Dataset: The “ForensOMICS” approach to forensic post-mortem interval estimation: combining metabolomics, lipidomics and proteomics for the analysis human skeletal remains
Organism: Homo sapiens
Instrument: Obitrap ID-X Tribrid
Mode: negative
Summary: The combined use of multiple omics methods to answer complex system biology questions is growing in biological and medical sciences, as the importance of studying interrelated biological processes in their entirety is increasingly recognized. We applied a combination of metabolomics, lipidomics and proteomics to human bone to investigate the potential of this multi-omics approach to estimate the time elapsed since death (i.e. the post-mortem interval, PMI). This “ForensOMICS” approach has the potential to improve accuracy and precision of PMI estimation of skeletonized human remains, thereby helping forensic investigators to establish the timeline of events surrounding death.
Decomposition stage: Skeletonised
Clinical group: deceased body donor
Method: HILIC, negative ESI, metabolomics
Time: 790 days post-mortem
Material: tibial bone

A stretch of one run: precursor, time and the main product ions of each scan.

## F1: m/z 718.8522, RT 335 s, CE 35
major | 143.000 174.956 242.944 310.872 378.919 621.217 636.343 672.364

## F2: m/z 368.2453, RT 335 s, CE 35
major | 199.044 224.076 296.097 324.092
minor | 68.073 108.128 179.945

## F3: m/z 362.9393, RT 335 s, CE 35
major | 61.988 158.978
minor | 118.012 121.837 130.983 173.805 251.749

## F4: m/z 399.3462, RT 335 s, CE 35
major | 188.961 273.083 385.333 399.347

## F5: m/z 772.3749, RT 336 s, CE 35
major | 100.933 115.920 158.975 462.283 594.381 637.646 726.478
minor | 255.013 555.855 578.455 710.053

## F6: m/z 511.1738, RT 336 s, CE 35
major | 102.956 238.931 333.072 465.169
minor | 111.032 112.985 117.941 259.891 292.690 307.182 373.762 404.381

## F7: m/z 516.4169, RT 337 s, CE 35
major | 165.018 177.151 368.067 506.610

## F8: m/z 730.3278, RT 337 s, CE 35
major | 100.934 115.921 462.288 552.339 594.387 684.436
minor | 130.993 158.975 239.056 403.130 412.234 457.552 593.727 716.235

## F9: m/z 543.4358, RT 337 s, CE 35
major | 137.120 208.204 211.064 273.051 318.672 362.382 475.335 480.709

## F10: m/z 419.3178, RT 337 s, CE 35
major | 89.024 148.956 193.122 286.960 306.247 357.281 375.273
minor | 88.059 95.929 223.936

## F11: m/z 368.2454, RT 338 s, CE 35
major | 224.076 268.064 296.097 297.927 324.092
minor | 65.921 89.030 111.900 180.070

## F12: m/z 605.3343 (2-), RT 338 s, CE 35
major | 158.975 173.407
minor | 112.985 115.920 126.969 147.618 158.609 176.336 177.908 196.284 868.760

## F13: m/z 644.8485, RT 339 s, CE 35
major | 173.403 174.955 304.912
minor | 93.169 102.027 102.265 108.425 114.830 136.520 139.406 142.468 173.412 204.729 239.651

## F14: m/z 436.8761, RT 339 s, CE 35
major | 80.051 85.026 155.923 156.002 164.927 164.989 174.955 232.913

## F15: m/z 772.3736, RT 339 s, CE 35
major | 100.933 115.920 158.975 248.079 462.285 594.382 726.479
minor | 112.985 119.038 132.839 155.050 176.158 209.229 466.369

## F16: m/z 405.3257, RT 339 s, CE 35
major | 331.266 405.326
minor | 299.092 313.255 359.261

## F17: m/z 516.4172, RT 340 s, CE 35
major | 77.099 167.888 174.955 188.905 251.753 346.748

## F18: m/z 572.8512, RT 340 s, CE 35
major | 130.080 164.927 174.882 174.955 204.029 217.778 328.858 366.379 405.987 480.295 521.843

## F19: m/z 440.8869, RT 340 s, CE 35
major | 146.960 174.955 182.206 192.871 304.912
minor | 73.998 325.765 327.146 368.779 406.725

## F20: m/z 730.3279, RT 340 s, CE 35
major | 100.934 158.976 462.288 552.338 594.387 684.436
minor | 123.163 204.914 679.802

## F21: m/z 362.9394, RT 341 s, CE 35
major | 61.988 130.983 158.978 202.059 226.966
minor | 109.980 250.785

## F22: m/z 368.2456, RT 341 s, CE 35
major | 199.044 224.076 296.097 324.092
minor | 62.089 64.958 65.899 135.116 183.050 273.726

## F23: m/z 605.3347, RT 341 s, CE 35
major | 100.933 115.920 158.975
minor | 75.037 77.046 90.079 112.985 137.059 188.981 206.190 243.156 297.951 303.159 388.181

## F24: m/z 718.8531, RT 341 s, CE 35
major | 87.026 87.101 123.127 137.061 174.957 196.183 232.813 239.097 242.943 310.870 310.933 323.691 350.836 378.920

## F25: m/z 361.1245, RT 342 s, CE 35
major | 61.988
minor | 64.924 70.003 85.068 91.085 170.200 246.033 285.328

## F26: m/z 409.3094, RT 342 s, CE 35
major | 409.310
minor | 144.875 190.889 195.160 201.157 247.738 275.738 363.057

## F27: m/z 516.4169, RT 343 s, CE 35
major | 76.954 173.169 174.956 238.991 252.037 268.774 299.687 324.766 342.036 351.111 365.980 481.736 497.885

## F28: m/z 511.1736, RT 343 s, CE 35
major | 102.956 226.000 306.919 333.072 465.169
minor | 92.996 112.985 116.951 122.054 127.890 176.006 224.023 315.062 451.652

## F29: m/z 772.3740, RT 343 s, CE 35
major | 100.933 158.975 229.937 462.286 594.382 697.076 726.479 748.953
minor | 99.123 107.067 115.920 280.351 468.809 736.488

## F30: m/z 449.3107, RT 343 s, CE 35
major | 112.111 173.796 288.074 405.325

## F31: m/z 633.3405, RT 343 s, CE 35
major | 90.977 227.228 293.717 415.986 437.010 611.106

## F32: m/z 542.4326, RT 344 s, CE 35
major | 124.077 134.824 205.111 231.211 246.740 327.036 397.119 405.377 411.265 458.297 535.930

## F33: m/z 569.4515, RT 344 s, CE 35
major | 391.233 523.330
minor | 281.813 360.761 367.239

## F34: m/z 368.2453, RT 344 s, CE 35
major | 199.044 224.076 268.065 296.097 324.092
minor | 74.071 147.864 156.998 173.105 199.958 248.998 314.316

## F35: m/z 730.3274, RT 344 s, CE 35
major | 100.934 158.976 462.288 552.338 594.386 684.437
minor | 87.053 89.965 115.921 128.009 408.995 447.283

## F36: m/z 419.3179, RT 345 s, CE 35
major | 89.024 148.956 357.281
minor | 65.017 79.031 98.996 108.878 259.316

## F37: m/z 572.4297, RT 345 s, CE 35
major | 233.153 234.157 235.160
minor | 86.998 138.033 155.930 157.190 166.165 181.103 295.336 301.272 309.758 371.680

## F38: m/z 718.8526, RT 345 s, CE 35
major | 134.819 174.956 235.805 254.907 295.149 307.100 310.932 335.956 378.918

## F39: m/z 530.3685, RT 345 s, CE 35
major | 75.053 140.071 142.034 148.163 234.792 276.309 345.931 453.726

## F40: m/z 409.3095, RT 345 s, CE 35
major | 409.310
minor | 65.926 103.479 105.810 122.568 135.496 173.400 173.409 189.594 220.297 270.372

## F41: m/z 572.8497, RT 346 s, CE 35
major | 233.154
minor | 205.122 220.146 230.154 235.169 267.268 525.430

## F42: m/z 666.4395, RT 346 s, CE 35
major | 100.933 115.851 115.920 132.002 158.974 176.957 214.907 454.059 557.957

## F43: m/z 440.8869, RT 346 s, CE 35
major | 146.960 174.955 304.913
minor | 71.999 123.167 133.134 160.852 267.012 294.801 323.251 334.359

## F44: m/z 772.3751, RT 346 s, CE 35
major | 100.933 115.920 158.974 462.286 594.382 726.478 750.750
minor | 125.114 133.108 156.055 354.853 425.016 443.753 706.566

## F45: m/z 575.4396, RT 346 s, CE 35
major | 575.440
minor | 106.130 131.092 152.842 201.218 300.236 333.665 337.690 370.852 376.901 412.958 445.243

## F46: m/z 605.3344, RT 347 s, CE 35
major | 100.933 115.920 158.975
minor | 111.147 112.985 136.844 171.112 509.703

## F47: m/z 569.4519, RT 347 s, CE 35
major | 173.405 391.233 523.329
minor | 73.345 81.264 84.760 93.669 125.603 141.630 149.443 160.538 189.091

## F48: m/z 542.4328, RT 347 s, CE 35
major | 267.898 292.853 358.798 372.415 479.142

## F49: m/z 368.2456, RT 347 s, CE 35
major | 224.076 268.065 296.097 324.092
minor | 100.018 115.006 166.909 353.386

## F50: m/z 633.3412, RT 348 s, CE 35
major | 173.407
minor | 86.516 132.910 146.556 151.292 153.257 175.182 175.720 223.410 276.730

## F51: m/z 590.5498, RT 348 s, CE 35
major | 590.550
minor | 114.065 203.098 219.213 298.274 322.957 386.817 546.730

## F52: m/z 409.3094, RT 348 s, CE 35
major | 409.310
minor | 168.868 185.987 191.106 222.069

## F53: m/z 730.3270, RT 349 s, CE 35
major | 100.933 158.976 462.288 552.339 594.385 684.435
minor | 164.179 226.864 349.807 376.968 466.761

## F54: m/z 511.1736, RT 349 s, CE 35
major | 102.956 151.119 333.072 465.168
minor | 160.044 162.827 196.129 238.870 258.824 396.838

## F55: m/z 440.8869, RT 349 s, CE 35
major | 146.961 174.955 304.913
minor | 68.895 78.102 125.041 131.028 305.210 312.218

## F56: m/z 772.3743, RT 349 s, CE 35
major | 100.933 115.920 158.974 345.364 462.285 594.381 726.477
minor | 110.941 118.101 168.929 172.047 178.920 432.914 460.526

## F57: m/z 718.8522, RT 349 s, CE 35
major | 174.956 241.939 297.122 391.662 610.796 625.254 672.360
minor | 109.035 320.090 499.260 525.276 536.551

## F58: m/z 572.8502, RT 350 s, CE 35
major | 233.154
minor | 174.955 220.146 235.169 267.268 525.428

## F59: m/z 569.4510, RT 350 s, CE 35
major | 391.233 523.330
minor | 85.112 87.986 116.007 246.882 259.169 264.752 291.288 316.821 324.362 419.460 459.552

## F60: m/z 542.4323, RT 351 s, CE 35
major | 173.409
minor | 71.155 81.190 81.790 83.646 87.738 107.593 175.353 192.717 313.480 336.583 363.028

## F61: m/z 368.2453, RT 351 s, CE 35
major | 106.143 199.045 224.076 226.846 268.066 296.097 324.091 336.267
minor | 76.899 98.011

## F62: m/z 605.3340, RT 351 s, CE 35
major | 100.933 115.920 158.975
minor | 81.010 118.836 158.005 218.948 243.073 308.664 438.892

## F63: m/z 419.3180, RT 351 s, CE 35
major | 77.924 89.024 148.956 214.044 215.056 220.938 357.282 362.761 375.272 404.656

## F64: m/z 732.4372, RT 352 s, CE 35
major | 158.975 554.333 586.183 596.381 613.839 686.432
minor | 92.987 95.109 286.726 376.226 506.581

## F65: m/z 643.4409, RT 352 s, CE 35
major | 181.086 451.378 597.372
minor | 165.091 209.081 315.813 347.358 397.829 417.749 464.188 465.271 479.371 500.189 507.322

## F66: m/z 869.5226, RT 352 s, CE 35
major | 107.106 112.985 115.865 128.825 165.072 229.240 453.213 472.061 519.676 519.726 673.524

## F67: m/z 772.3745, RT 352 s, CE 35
major | 100.933 115.920 158.975 462.286 594.381 726.479
minor | 95.040 109.037 118.889 368.455 457.092 511.065

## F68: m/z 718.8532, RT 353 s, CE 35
major | 82.956 89.987 107.875 174.956 201.999 242.945 259.861 390.427 572.234 672.356

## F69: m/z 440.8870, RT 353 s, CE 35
major | 146.960 174.955 304.913
minor | 87.939 96.977 157.081 182.973 335.800

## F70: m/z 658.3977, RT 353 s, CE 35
major | 480.295 481.298 482.298 614.394
minor | 147.160 194.139 196.876 196.917 222.938 256.836 284.741 432.668

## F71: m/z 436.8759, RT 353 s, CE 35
major | 164.926
minor | 71.929 164.933 172.118 179.182 184.228 220.281 232.914

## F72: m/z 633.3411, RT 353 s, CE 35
major | 79.909 112.985 173.988 233.091 392.846 564.442

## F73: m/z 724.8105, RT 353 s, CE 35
major | 85.972 92.011 94.925 151.153 248.901 384.876 424.095 446.195 457.535 601.096 648.757 674.534 719.321

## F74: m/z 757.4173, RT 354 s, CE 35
major | 100.933 115.920 138.867 158.974 168.031 222.067 225.267 333.904 550.412 734.763
minor | 121.024 139.921 149.805 150.928

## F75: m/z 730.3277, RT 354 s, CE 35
major | 100.934 158.976 462.288 552.339 594.386 684.436
minor | 115.921 406.471

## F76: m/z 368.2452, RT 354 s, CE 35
major | 224.076 296.097 324.092
minor | 63.981 97.960 179.116 199.044 303.061 310.677 333.689 353.976

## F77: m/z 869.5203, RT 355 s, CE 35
major | 112.985 138.985 173.866 196.873 198.087 218.760 248.956 319.093 339.953 382.041 436.116 477.690 568.377 641.931

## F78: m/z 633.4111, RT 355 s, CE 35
major | 98.905 415.957 468.070 492.213 549.051

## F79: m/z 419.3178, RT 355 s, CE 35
major | 89.024 232.800 284.931 357.281 375.273
minor | 65.055 113.964 315.681 316.896

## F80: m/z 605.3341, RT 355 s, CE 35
major | 100.933 115.920 158.974
minor | 121.031 140.898 196.769

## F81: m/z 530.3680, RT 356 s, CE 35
major | 81.946 174.955 244.816 290.787 333.160 492.350

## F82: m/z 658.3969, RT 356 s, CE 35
major | 480.295 482.296 614.393
minor | 252.258 357.105 370.139 463.289 489.058 529.144

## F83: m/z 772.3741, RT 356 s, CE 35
major | 100.933 158.975 462.284 594.381 726.478
minor | 107.919 107.933 113.872 115.920 121.071 194.844 396.489 536.574 706.573

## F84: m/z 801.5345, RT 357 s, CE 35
major | 107.102 112.984 117.045 148.139 400.315 657.832 681.816 702.521

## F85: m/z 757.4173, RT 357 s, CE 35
major | 100.933 112.087 115.920 158.975 163.870 195.914 234.195 348.390 425.270 445.274 525.532 610.804 624.263

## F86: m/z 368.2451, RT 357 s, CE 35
major | 112.948 199.044 224.077 296.097 324.092
minor | 95.030 112.100 115.123

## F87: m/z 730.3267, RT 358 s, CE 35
major | 100.933 158.976 462.288 552.338 594.386 684.436
minor | 115.921 125.160 132.871 153.983 244.233 405.013 648.125

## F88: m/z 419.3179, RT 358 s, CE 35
major | 89.024 118.156 148.956 177.123 284.930 341.866 357.282 375.272 376.699
minor | 206.865 225.025 387.827

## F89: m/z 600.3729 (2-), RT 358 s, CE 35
major | 147.304 147.314 147.323 173.406 554.368
minor | 147.295 147.332 295.236 461.161 508.327 560.562 931.243 1042.229 1054.548

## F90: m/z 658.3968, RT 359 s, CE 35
major | 481.298 482.296 614.393
minor | 171.055 376.407 480.296 560.907 609.515

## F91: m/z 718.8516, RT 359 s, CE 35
major | 174.956 242.943 378.919 446.402 513.858
